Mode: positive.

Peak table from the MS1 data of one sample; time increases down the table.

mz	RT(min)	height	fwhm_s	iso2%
140.993	16.55	1.7e1	3	-
603.553	16.56	6.1e1	4	-
635.630	16.56	5.4e1	6	-
549.519	16.56	4.9e1	3	-
518.462	16.56	3.2e1	5	-
671.601	16.56	2.8e1	3	-
464.412	16.56	2.4e1	5	-
136.019	16.56	2.0e1	6	-
530.834	16.56	2.0e1	5	-
639.532	16.56	1.6e1	6	-
537.515	16.57	5.1e1	8	-
355.281	16.57	3.1e1	9	-
705.710	16.57	2.2e1	3	-
626.198	16.57	2.0e1	6	-
473.351	16.57	1.7e1	4	-
673.867	16.57	1.2e1	5	-
688.666	16.57	6.1e1	5	-
546.497	16.57	4.9e1	17	-
612.174	16.57	3.6e1	6	-
870.760	16.57	1.3e1	4	-
617.564	16.58	6.5e1	5	-
523.508	16.58	3.9e1	5	-
506.456	16.58	3.0e1	6	-
217.104	16.58	1.2e1	6	-
621.601	16.59	6.7e1	6	-
623.623	16.59	5.8e1	3	-
631.586	16.59	4.6e1	10	-
686.638	16.59	4.0e1	5	-
566.896	16.59	3.4e1	3	-
480.447	16.59	3.0e1	6	-
495.465	16.59	2.4e1	6	-
466.439	16.59	2.3e1	5	-
112.018	16.59	1.8e1	7	-
577.537	16.60	5.9e1	5	-
513.516	16.60	2.9e1	7	-
509.485	16.60	2.4e1	6	-
545.472	16.60	1.9e1	4	-
571.612	16.60	1.8e1	5	-
456.458	16.60	1.4e1	4	-
645.605	16.61	4.7e1	10	-
556.571	16.61	4.2e1	4	-
469.923	16.61	3.6e1	7	-
559.490	16.61	2.9e1	4	-
712.660	16.61	2.9e1	4	-
720.709	16.61	2.8e1	5	-
556.463	16.61	1.5e1	4	-
676.667	16.62	6.9e1	10	-
698.643	16.62	3.2e1	4	-
770.820	16.62	3.1e1	6	-
668.596	16.62	3.1e1	4	-
557.582	16.62	1.6e1	6	-
467.441	16.62	1.0e1	5	-
549.507	16.62	4.3e1	6	-
542.551	16.62	4.3e1	5	-
523.496	16.62	3.5e1	8	-
555.573	16.62	3.3e1	2	-
655.597	16.62	3.1e1	3	-
612.626	16.62	3.0e1	5	-
671.622	16.62	2.7e1	6	-
472.477	16.62	2.2e1	4	-
186.143	16.62	2.1e1	3	-
574.518	16.63	6.6e1	3	-
649.638	16.63	5.1e1	14	-
494.464	16.63	4.5e1	15	-
704.685	16.63	4.3e1	5	-
714.679	16.63	3.3e1	8	-
399.302	16.63	2.9e1	3	-
470.470	16.63	2.7e1	6	-
732.733	16.63	2.7e1	4	-
486.499	16.63	2.5e1	5	-
571.498	16.63	2.3e1	6	-
507.464	16.63	2.1e1	5	-
369.294	16.63	1.6e1	4	-
749.528	16.63	1.5e1	5	-
563.532	16.64	5.4e1	7	-
601.544	16.64	3.8e1	6	-
673.647	16.64	3.3e1	8	-
401.933	16.64	2.8e1	7	-
605.900	16.64	2.0e1	8	-
530.833	16.64	1.8e1	3	-
102.127	16.64	1.2e1	11	-
551.522	16.65	5.1e1	7	-
629.569	16.65	4.4e1	4	-
525.519	16.65	4.0e1	6	-
700.666	16.65	3.6e1	9	-
691.680	16.65	3.3e1	3	-
716.683	16.65	3.0e1	5	-
634.871	16.65	2.6e1	4	-
707.478	16.65	1.7e1	5	-
669.615	16.66	3.4e1	8	-
558.492	16.66	3.3e1	4	-
599.513	16.66	2.9e1	5	-
437.356	16.66	1.9e1	3	-
583.479	16.66	1.8e1	4	-
661.452	16.66	1.5e1	4	-
146.979	16.67	4.4e1	7	-
661.639	16.67	4.1e1	6	-
544.490	16.67	3.5e1	6	-
696.639	16.67	3.0e1	5	-
537.900	16.67	1.9e1	6	-
454.437	16.67	1.1e1	6	-
600.545	16.68	5.6e1	7	-
637.633	16.68	4.7e1	5	-
561.508	16.68	4.1e1	6	-
167.035	16.68	3.4e1	5	-
718.712	16.68	3.4e1	4	-
557.471	16.68	2.6e1	7	-
401.944	16.68	2.3e1	7	-
635.617	16.68	5.4e1	15	-
573.518	16.68	3.2e1	5	-
543.458	16.68	2.4e1	12	-
783.585	16.69	5.0e1	4	-
690.689	16.69	4.7e1	4	-
728.719	16.69	3.5e1	4	-
705.707	16.69	2.6e1	6	-
313.235	16.69	2.4e1	4	-
504.448	16.69	2.3e1	5	-
548.509	16.70	6.6e1	3	-
686.658	16.70	4.6e1	3	-
371.316	16.70	4.4e1	3	-
718.697	16.70	4.3e1	6	-
675.653	16.70	4.1e1	9	-
684.635	16.70	4.0e1	9	-
541.551	16.70	3.2e1	4	-
482.449	16.70	3.0e1	4	-
513.522	16.70	2.6e1	4	-
470.463	16.70	2.2e1	9	-
591.550	16.71	6.9e1	4	-
612.639	16.71	2.7e1	6	-
906.802	16.71	1.7e1	6	-
294.943	16.71	1.5e1	6	-
522.498	16.72	6.5e1	18	-
565.543	16.72	6.1e1	14	-
645.597	16.72	5.3e1	3	-
586.521	16.72	5.2e1	4	-
643.588	16.72	3.8e1	7	-
558.507	16.72	3.5e1	3	-
519.464	16.72	2.6e1	4	-
731.691	16.72	2.2e1	7	-
478.436	16.72	1.7e1	4	-
601.531	16.73	5.1e1	10	-
547.495	16.73	3.6e1	8	-
702.868	16.73	3.5e1	8	-
487.369	16.73	3.3e1	3	-
730.707	16.73	2.9e1	7	-
598.625	16.73	2.9e1	8	-
421.336	16.73	2.1e1	6	-
621.602	16.73	6.9e1	8	-
623.616	16.73	6.5e1	7	-
512.522	16.73	4.4e1	3	-
443.334	16.73	3.5e1	8	-
527.533	16.73	3.2e1	9	-
689.672	16.73	3.1e1	5	-
545.481	16.73	2.6e1	5	-
495.470	16.73	2.5e1	7	-
838.815	16.73	2.1e1	6	-
507.476	16.73	2.1e1	3	-
663.442	16.73	2.0e1	5	-
362.924	16.74	5.8e1	8	-
603.560	16.74	5.6e1	11	-
556.563	16.74	4.5e1	5	-
547.486	16.74	3.0e1	4	-
341.267	16.74	2.7e1	10	-
491.425	16.74	2.3e1	7	-
740.702	16.74	2.3e1	10	-
760.743	16.74	2.3e1	7	-
870.765	16.74	1.6e1	3	-
514.410	16.74	1.3e1	4	-
144.983	16.75	7.0e1	8	-
659.609	16.75	4.3e1	6	-
637.656	16.75	4.2e1	3	-
541.542	16.75	2.7e1	3	-
509.494	16.75	2.4e1	6	-
497.479	16.75	2.4e1	7	-
585.601	16.75	2.2e1	5	-
530.827	16.75	2.1e1	4	-
102.088	16.75	2.0e1	5	-
304.978	16.75	1.9e1	7	-
642.592	16.76	5.8e1	3	-
666.672	16.76	5.0e1	6	-
661.645	16.76	4.9e1	9	-
572.511	16.76	4.6e1	8	-
506.472	16.76	3.6e1	11	-
469.916	16.76	3.1e1	4	-
634.881	16.76	3.0e1	8	-
147.935	16.76	2.1e1	6	-
628.574	16.77	6.1e1	17	-
609.608	16.77	6.1e1	12	-
575.528	16.77	4.8e1	12	-
511.492	16.77	3.8e1	15	-
558.494	16.77	3.5e1	3	-
772.763	16.77	1.4e1	5	-
652.667	16.78	6.6e1	11	-
551.529	16.78	6.0e1	11	-
690.676	16.78	5.8e1	5	-
678.688	16.78	5.6e1	3	-
598.537	16.78	4.3e1	4	-
706.713	16.78	3.2e1	3	-
499.385	16.78	2.0e1	4	-
569.857	16.78	1.0e1	4	-
